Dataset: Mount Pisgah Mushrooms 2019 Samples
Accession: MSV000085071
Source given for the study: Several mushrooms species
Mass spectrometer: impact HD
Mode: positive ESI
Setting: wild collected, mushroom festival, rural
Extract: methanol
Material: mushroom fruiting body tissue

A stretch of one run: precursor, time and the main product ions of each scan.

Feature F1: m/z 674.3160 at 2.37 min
112.0508 752
167.0975 310
213.1062 438
275.1261 244
285.1109 296
292.1538 707
295.1281 326
379.1876 238
416.1872 236
417.1707 312
434.1971 1000
435.2006 278
444.1819 464
672.3528 428

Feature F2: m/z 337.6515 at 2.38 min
70.0358 194
120.0563 126
135.0450 138
136.0533 321
149.0865 377
167.0978 1000
168.1011 135
181.0313 128
213.1071 362
222.1066 134
235.1105 155
243.0987 320
247.1289 189
321.1328 157

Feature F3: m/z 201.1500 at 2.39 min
84.0535 339
86.0693 1000
91.0277 263
103.0286 101
120.0569 115
125.0839 89
127.0998 302
131.0264 182
140.0248 143
154.1132 630
155.1189 115
170.0767 83
188.1247 81
201.1497 98

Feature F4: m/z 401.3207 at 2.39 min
86.0691 31
152.0974 30
153.1044 76
181.1026 69
244.1661 224
245.1690 36
272.1625 1000
273.1656 176
314.2483 62
342.2445 766
343.2474 163

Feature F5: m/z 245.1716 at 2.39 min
69.0410 80
70.0368 92
84.0177 92
86.0692 1000
110.0471 123
112.0681 48
120.0581 58
130.0395 43
132.0782 98
146.0960 132
168.0600 44
203.0514 42
203.1006 40
228.1658 89

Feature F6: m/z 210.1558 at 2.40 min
84.0531 105
86.0693 674
97.0379 102
107.0242 899
108.0269 86
111.0310 211
120.0568 701
121.0162 146
127.0995 67
128.0256 72
146.0386 285
153.0457 81
154.1128 1000
155.1173 99

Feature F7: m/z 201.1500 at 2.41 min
84.0530 259
86.0690 1000
91.0274 276
103.0285 83
120.0571 110
127.0996 338
131.0264 162
140.0246 145
146.0385 81
154.1131 631
155.1194 112
170.0775 86
188.1257 85
201.1497 92

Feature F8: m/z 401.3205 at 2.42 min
86.0692 45
152.0979 34
153.1050 67
181.1021 79
244.1664 226
245.1689 37
272.1627 1000
273.1660 174
314.2496 64
342.2445 769
343.2477 176

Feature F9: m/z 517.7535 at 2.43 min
116.0463 457
120.0568 584
129.0789 346
136.0535 337
173.0726 596
226.1404 254
244.1142 272
254.1117 247
261.1217 235
375.1698 213
385.2222 201
431.7094 267
489.2519 280
517.7527 1000

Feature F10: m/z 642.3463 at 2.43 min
86.0694 45
129.0794 130
182.0630 104
183.1298 48
185.0774 58
187.0886 62
215.1211 42
231.0841 70
244.1130 101
284.1125 56
355.1505 119
492.2391 53
565.2586 50
642.3469 1000

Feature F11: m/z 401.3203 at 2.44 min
84.0537 30
86.0693 55
152.0965 30
153.1047 99
181.1021 80
244.1661 209
245.1692 35
272.1628 1000
273.1663 178
314.2482 63
342.2444 764
343.2477 183

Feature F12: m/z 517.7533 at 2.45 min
116.0461 791
120.0564 733
129.0789 399
136.0536 302
173.0724 657
173.1096 257
201.1049 299
261.1195 317
271.1381 257
375.1702 323
489.2533 362
496.2965 285
515.3030 323
517.7529 1000

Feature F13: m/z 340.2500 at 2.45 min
111.0308 396
121.0157 536
125.0482 81
129.0791 74
153.0449 296
181.0307 420
195.1311 178
237.1454 69
239.1609 587
240.1640 87
249.1449 127
281.1732 1000
282.1768 128
340.2494 96

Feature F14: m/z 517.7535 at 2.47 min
116.0464 590
120.0571 540
129.0791 301
136.0536 354
173.0728 626
226.1397 218
254.1102 207
261.1201 218
271.1385 217
375.1712 281
431.7086 246
489.2534 227
496.2966 220
517.7531 1000

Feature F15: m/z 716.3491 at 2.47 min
180.0461 84
187.0872 27
240.0717 320
241.0764 46
342.1193 33
405.1812 35
429.1556 101
439.1386 36
523.1698 40
540.1908 129
541.1910 42
639.2612 63
640.2610 28
716.3495 1000

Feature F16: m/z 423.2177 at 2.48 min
120.0567 179
129.0795 99
203.1006 105
219.0972 298
247.0936 654
248.0977 118
249.1078 101
275.0905 381
292.1166 101
310.1302 154
360.1827 304
406.1907 1000
407.1931 221
423.2184 333

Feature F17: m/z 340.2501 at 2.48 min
70.0354 147
86.0689 148
110.0465 475
111.0311 386
112.0626 138
120.0562 216
121.0157 638
129.0803 179
153.0448 334
195.1321 165
239.1609 558
255.0945 142
281.1734 1000
282.1768 142

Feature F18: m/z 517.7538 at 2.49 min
114.0309 238
116.0468 776
120.0575 775
129.0790 383
136.0529 361
173.0730 707
219.0966 294
226.1386 297
254.1098 295
261.1204 240
385.2252 276
460.2212 243
489.2556 286
517.7532 1000

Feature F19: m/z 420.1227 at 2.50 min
119.0492 600
219.0966 332
247.0939 678
267.0892 291
275.0912 332
284.1158 948
288.1578 353
294.1009 241
312.1115 213
356.1047 213
358.2405 215
360.1840 312
374.1144 380
406.1912 1000

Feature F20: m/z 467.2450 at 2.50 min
86.0694 534
110.0467 679
113.0359 1000
120.0561 316
129.0800 380
130.0273 566
147.0544 449
157.1136 485
195.0950 756
212.1230 520
337.1767 466
338.1621 354
341.2083 466
355.1878 695

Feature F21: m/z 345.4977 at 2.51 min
70.0361 466
84.0533 278
86.0698 430
110.0457 293
114.0307 434
116.0461 434
120.0574 1000
129.0788 697
136.0528 501
212.1220 258
231.1186 338
254.1079 312
271.1365 512
343.2479 353

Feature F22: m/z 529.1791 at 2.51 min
86.0692 203
129.0797 240
162.0029 128
173.1091 189
179.0298 194
181.0316 1000
186.1060 128
187.0896 178
197.0614 151
201.1070 134
215.1230 148
225.0604 705
244.1140 145
319.1068 211

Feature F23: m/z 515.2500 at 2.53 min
72.0520 334
86.0687 878
110.0466 848
129.0790 785
132.0794 908
136.0537 1000
157.0764 327
159.0712 324
185.0765 363
187.0891 351
235.1284 631
267.0953 352
279.1212 350
430.1627 392

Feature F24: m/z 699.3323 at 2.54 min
110.0470 781
187.0899 263
201.1072 299
225.0812 313
229.1026 259
240.0719 836
384.1805 360
413.1610 311
425.2071 240
426.2302 231
435.1954 293
453.2051 492
623.2684 268
699.3352 1000

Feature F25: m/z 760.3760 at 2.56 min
129.0784 13
214.0535 13
244.1162 11
284.1010 100
285.1057 19
473.1852 17
483.1629 11
567.1935 13
584.2170 18
683.2924 11
742.3627 33
743.3702 17
758.4432 15
760.3757 1000

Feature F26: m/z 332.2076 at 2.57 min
70.0357 445
84.0166 313
84.0535 457
86.0695 736
110.0474 670
120.0570 779
127.0642 642
128.0838 317
129.0803 558
130.0278 348
136.0524 1000
156.0563 599
170.0404 973
173.1090 736

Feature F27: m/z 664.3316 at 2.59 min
110.0459 62
129.0787 65
136.0535 224
147.0557 149
173.1093 137
179.0507 79
185.0738 79
201.1065 112
204.0804 256
244.1152 85
301.1390 1000
302.1422 161
439.1460 128
464.2074 124

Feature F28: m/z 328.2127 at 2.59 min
70.0368 239
72.0516 213
84.0523 176
86.0690 1000
110.0466 219
112.0628 124
120.0564 286
129.0793 329
170.0415 281
181.0314 395
185.0825 148
185.1464 302
215.1204 140
237.1083 213

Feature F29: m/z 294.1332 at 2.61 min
115.0297 96
143.0279 52
147.0591 144
160.0323 43
173.0640 34
175.0560 126
190.0439 58
191.0512 38
205.0689 81
218.0662 64
219.0720 103
234.0974 1000
235.0820 340
236.0853 34

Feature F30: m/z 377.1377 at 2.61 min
86.0688 100
120.0567 168
129.0793 162
141.0794 78
172.0672 154
179.0504 87
186.1042 74
198.0506 57
216.0589 106
236.1339 143
243.0731 1000
244.0756 109
359.1256 72
377.1369 267

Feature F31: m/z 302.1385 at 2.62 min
70.0357 41
114.0304 75
116.0456 77
125.0466 41
130.0418 125
132.0575 339
142.0435 70
144.0583 97
159.0709 1000
160.0741 96
170.0403 187
285.1119 47

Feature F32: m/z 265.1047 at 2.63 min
137.0249 532
138.0294 45
146.0744 49
165.0220 341
166.0282 84
192.0462 46
192.0844 72
193.0192 505
194.0260 208
211.0309 568
212.0372 96
220.0809 155
248.0772 1000
249.0814 101

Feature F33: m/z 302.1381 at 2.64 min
70.0354 62
86.0692 44
114.0308 74
116.0458 72
120.0562 43
130.0423 146
132.0578 363
142.0436 73
144.0585 126
159.0711 1000
160.0735 107
170.0408 206
273.1113 89
285.1108 61

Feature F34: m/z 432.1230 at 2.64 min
86.0692 511
120.0565 246
129.0794 359
136.0525 173
159.0701 309
170.0409 185
171.0935 164
173.1097 165
181.0316 420
201.1064 351
368.0700 157
381.0753 580
382.0833 1000
383.0900 606

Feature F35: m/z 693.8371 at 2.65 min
70.0373 81
84.0527 73
120.0576 76
129.0790 94
145.0306 88
147.0547 129
187.0878 117
201.1044 70
215.1224 82
244.1146 1000
245.1166 146
265.1031 80
592.2744 84
609.2964 117

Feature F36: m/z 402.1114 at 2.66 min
192.0480 31
272.1630 39
295.0725 48
324.0765 68
326.0562 32
341.0801 108
342.2449 30
356.1043 1000
357.1074 193
402.1114 185

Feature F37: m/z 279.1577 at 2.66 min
69.0412 71
86.0694 1000
87.0714 44
103.0272 52
120.0568 612
121.0608 43
129.0779 43
161.0392 43
163.0189 73
166.0660 113
177.0359 54
189.0370 197
203.0154 46
235.0990 62

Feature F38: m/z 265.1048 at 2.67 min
137.0250 726
138.0286 56
146.0746 71
165.0221 485
166.0281 91
192.0846 116
193.0194 601
194.0264 278
202.0683 56
211.0310 842
212.0362 125
220.0812 233
248.0769 1000
249.0812 96

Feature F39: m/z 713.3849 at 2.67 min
86.0685 205
186.0684 396
187.0890 416
245.0978 167
315.1186 1000
331.1084 279
332.1165 163
371.1844 209
402.1115 244
414.1911 686
415.1909 152
424.0934 821
425.0994 152
527.2799 329

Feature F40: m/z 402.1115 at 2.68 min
192.0478 37
272.1627 69
280.0486 31
295.0726 68
296.0791 33
298.0596 39
323.0686 40
324.0758 77
326.0558 41
341.0796 124
342.2442 48
356.1040 1000
357.1073 197
402.1111 160

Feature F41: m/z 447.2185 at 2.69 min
70.0361 78
86.0695 84
127.0153 88
167.0975 137
179.0991 408
194.1105 146
195.0952 1000
196.0984 109
212.1224 250
303.1706 220
304.1559 108
321.1820 293
338.1609 152
447.2169 107

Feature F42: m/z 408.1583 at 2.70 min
84.0539 403
86.0683 471
110.0466 444
120.0571 958
129.0788 987
167.0504 1000
169.0308 529
181.0307 339
185.0790 271
195.0463 303
235.0958 352
285.0642 276
331.1081 542
362.1525 632

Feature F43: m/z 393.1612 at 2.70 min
84.0175 237
120.0568 388
129.0792 132
130.0273 677
136.0525 252
137.9995 151
154.0295 116
167.0499 144
179.0515 155
188.0535 145
217.0664 145
235.0819 186
262.1529 1000
263.1554 168

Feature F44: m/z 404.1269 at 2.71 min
167.0500 136
172.0198 174
181.0311 324
218.0284 176
244.1662 252
272.1629 1000
273.1670 249
299.0798 228
331.1075 252
342.2448 717
343.2475 237
356.1040 748
357.1080 150
386.1166 382

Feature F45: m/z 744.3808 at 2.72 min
180.0465 44
268.1051 268
269.1102 31
285.1318 25
457.1893 81
467.1709 38
484.1988 23
540.2289 27
568.2222 97
569.2247 45
639.3016 23
667.2941 82
668.2968 25
744.3796 1000

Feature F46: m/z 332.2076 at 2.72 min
84.0529 101
86.0690 648
110.0471 142
120.0565 347
128.0833 172
129.0791 127
130.0629 80
143.0954 69
173.1092 1000
174.1134 69
184.0926 93
188.0514 78
207.0477 131
275.0788 141

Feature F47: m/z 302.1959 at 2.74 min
86.0693 784
132.0792 57
143.0961 1000
144.0998 58
219.1215 55
236.1512 69
237.1339 61
247.1183 65
259.0948 58
264.1457 316
265.1305 248
282.1584 55
287.0903 84
288.0972 52

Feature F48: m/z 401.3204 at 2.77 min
152.0975 37
153.1050 70
181.1025 78
244.1662 134
272.1631 1000
273.1661 179
314.2485 108
342.2447 623
343.2479 145

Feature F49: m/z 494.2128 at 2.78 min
86.0693 342
120.0570 1000
129.0796 212
130.0275 503
147.0547 732
151.0904 246
162.0018 725
169.1031 223
173.1084 833
201.1059 363
236.1331 251
245.1067 281
294.1322 387
492.2765 387

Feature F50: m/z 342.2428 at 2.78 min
70.0362 93
84.0532 71
86.0690 248
127.0993 73
129.0786 46
152.0957 49
154.1122 79
183.1311 46
201.1503 166
229.1403 245
244.1651 49
272.1632 161
314.2139 111
342.2451 1000

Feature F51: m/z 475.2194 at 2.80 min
70.0361 147
114.0307 308
116.0466 369
120.0569 274
129.0794 334
136.0533 209
148.0545 325
173.0724 276
186.0693 147
226.1390 550
262.1052 514
263.1251 1000
290.1021 379
475.2191 201

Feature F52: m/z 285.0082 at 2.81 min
65.0083 39
92.0229 678
108.0195 1000
109.0220 46
110.0353 70
129.9935 95
155.9907 841
156.9938 35

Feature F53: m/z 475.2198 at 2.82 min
114.0307 567
116.0465 615
120.0571 460
129.0796 602
136.0534 423
141.0439 248
148.0547 573
169.0418 218
173.0728 516
186.0690 215
226.1400 1000
262.1055 896
290.1018 620
475.2197 315

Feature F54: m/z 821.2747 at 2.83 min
184.0734 60
380.1053 98
402.1113 233
424.0951 698
425.0985 98
592.1820 75
593.1884 363
594.1915 126
718.2087 159
719.2105 58
733.2917 86
777.2830 1000
778.2845 437
779.2874 151

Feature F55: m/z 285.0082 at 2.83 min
70.0359 54
86.0688 53
92.0231 688
95.0340 33
108.0196 1000
109.0240 61
110.0366 68
129.0794 38
129.9932 96
155.9909 801
157.9884 33
219.0261 55

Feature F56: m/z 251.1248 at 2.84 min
79.0136 72
107.0118 146
135.0089 543
136.0169 629
153.0210 396
154.0279 108
162.0710 194
180.0466 130
190.0685 195
206.1005 92
208.0804 205
234.0974 1000
235.1011 127
251.1259 60

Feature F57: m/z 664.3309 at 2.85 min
181.0789 258
199.0906 240
238.1040 277
256.1153 213
382.1647 791
400.1760 359
436.2136 193
453.2418 292
463.2434 190
471.2506 284
481.2364 1000
482.2406 264
499.2472 646
664.3298 297

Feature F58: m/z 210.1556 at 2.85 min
69.0396 42
86.0695 637
87.0735 36
97.0388 116
103.0288 65
107.0241 86
120.0568 1000
121.0601 68
128.0271 111
146.0386 460
147.0438 54
154.1130 106
188.0893 89
210.1579 34

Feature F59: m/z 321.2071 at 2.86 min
133.0784 197
161.0746 172
178.1037 471
184.1152 133
189.0726 147
196.1159 1000
197.1194 145
214.1277 641
220.1158 160
232.1388 281
238.1290 296
256.1420 135
260.1356 154
302.1482 190

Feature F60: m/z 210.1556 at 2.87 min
86.0691 560
97.0390 132
103.0302 47
107.0248 113
111.0297 60
120.0571 1000
121.0156 80
121.0604 96
128.0253 115
146.0387 442
147.0437 57
154.1134 99
180.1305 89
188.0881 64
